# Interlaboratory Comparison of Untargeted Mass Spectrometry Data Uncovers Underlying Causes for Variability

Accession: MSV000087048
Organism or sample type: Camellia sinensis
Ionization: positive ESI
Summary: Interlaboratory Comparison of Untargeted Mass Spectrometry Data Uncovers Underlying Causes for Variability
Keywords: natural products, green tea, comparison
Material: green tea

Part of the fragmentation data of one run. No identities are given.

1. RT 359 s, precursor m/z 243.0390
mz_values = [72.044, 114.955, 116.951, 120.956, 121.953, 124.092, 125.102, 133.102, 145.107, 153.017, 153.977, 163.082, 163.970, 164.919, 170.090, 179.050, 179.067, 180.068, 181.070, 185.923, 189.057, 226.080]
intensity_values = [996, 728, 551, 370, 326, 274, 508, 547, 262, 402, 530, 414, 402, 326, 318, 280, 1000, 491, 382, 423, 384, 314]

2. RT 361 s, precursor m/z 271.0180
mz_values = [72.045, 165.979, 225.945]
intensity_values = [1000, 72, 146]

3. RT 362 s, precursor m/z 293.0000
mz_values = [85.099, 95.048, 97.097, 109.100, 119.049, 142.078, 153.087, 153.130, 155.106, 155.996, 157.102, 158.104, 219.171, 231.134, 251.039, 251.051, 252.048, 259.207, 265.126, 275.199, 277.216, 279.234]
intensity_values = [110, 88, 104, 128, 273, 197, 96, 171, 105, 93, 1000, 237, 99, 89, 99, 93, 132, 104, 96, 231, 85, 85]

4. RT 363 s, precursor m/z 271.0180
mz_values = [72.045, 165.979, 225.946]
intensity_values = [1000, 76, 143]

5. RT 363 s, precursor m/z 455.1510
mz_values = [105.071, 139.037, 145.101, 187.148, 189.164, 201.167, 202.168, 213.161, 218.195, 219.175, 220.182, 248.175, 262.187, 390.322, 408.335, 410.339, 414.268, 425.082, 426.097, 436.330, 440.110, 441.114]
intensity_values = [107, 222, 99, 112, 90, 154, 100, 146, 135, 130, 189, 174, 110, 150, 591, 95, 101, 565, 137, 198, 1000, 234]

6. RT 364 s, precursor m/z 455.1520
mz_values = [93.077, 139.039, 173.131, 187.146, 189.163, 191.182, 197.137, 200.145, 201.167, 213.163, 236.173, 366.209, 408.336, 413.268, 414.269, 417.164, 425.086, 426.085, 436.322, 438.339, 440.104, 441.107]
intensity_values = [189, 1000, 289, 217, 152, 235, 150, 329, 207, 229, 172, 223, 566, 596, 471, 165, 446, 250, 159, 151, 368, 244]

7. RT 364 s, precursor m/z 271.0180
mz_values = [72.045, 73.048, 165.976, 225.944]
intensity_values = [1000, 47, 54, 141]

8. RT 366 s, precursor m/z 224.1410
mz_values = [79.054, 93.071, 95.086, 100.114, 101.950, 109.100, 121.065, 165.055, 166.060, 175.148, 193.159]
intensity_values = [89, 336, 93, 49, 170, 47, 322, 1000, 122, 109, 61]

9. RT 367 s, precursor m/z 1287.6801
mz_values = [147.064, 163.062, 191.177, 229.107, 279.108, 309.118, 339.093, 417.315, 423.324, 435.326, 436.330, 453.337, 454.342, 471.347, 535.378, 536.378, 553.388, 554.393, 571.401, 572.402, 729.423, 747.435]
intensity_values = [93, 258, 121, 90, 195, 126, 344, 206, 109, 446, 173, 485, 166, 190, 667, 262, 1000, 277, 323, 122, 179, 140]

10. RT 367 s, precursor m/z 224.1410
mz_values = [60.081, 79.055, 93.071, 95.086, 101.951, 121.065, 122.069, 165.055, 166.058]
intensity_values = [41, 96, 339, 47, 138, 364, 45, 1000, 110]

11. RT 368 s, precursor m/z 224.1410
mz_values = [79.055, 93.071, 100.112, 101.951, 119.051, 121.065, 165.055, 166.059]
intensity_values = [80, 340, 58, 175, 54, 265, 1000, 124]

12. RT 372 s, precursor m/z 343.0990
mz_values = [183.030, 211.023, 240.231, 241.236, 271.061, 272.057, 272.077, 282.053, 283.056, 297.067, 297.083, 298.080, 300.062, 301.070, 313.065, 315.090, 316.086, 328.057, 329.053]
intensity_values = [87, 241, 1000, 173, 125, 48, 62, 66, 61, 74, 78, 48, 226, 74, 46, 292, 62, 451, 65]
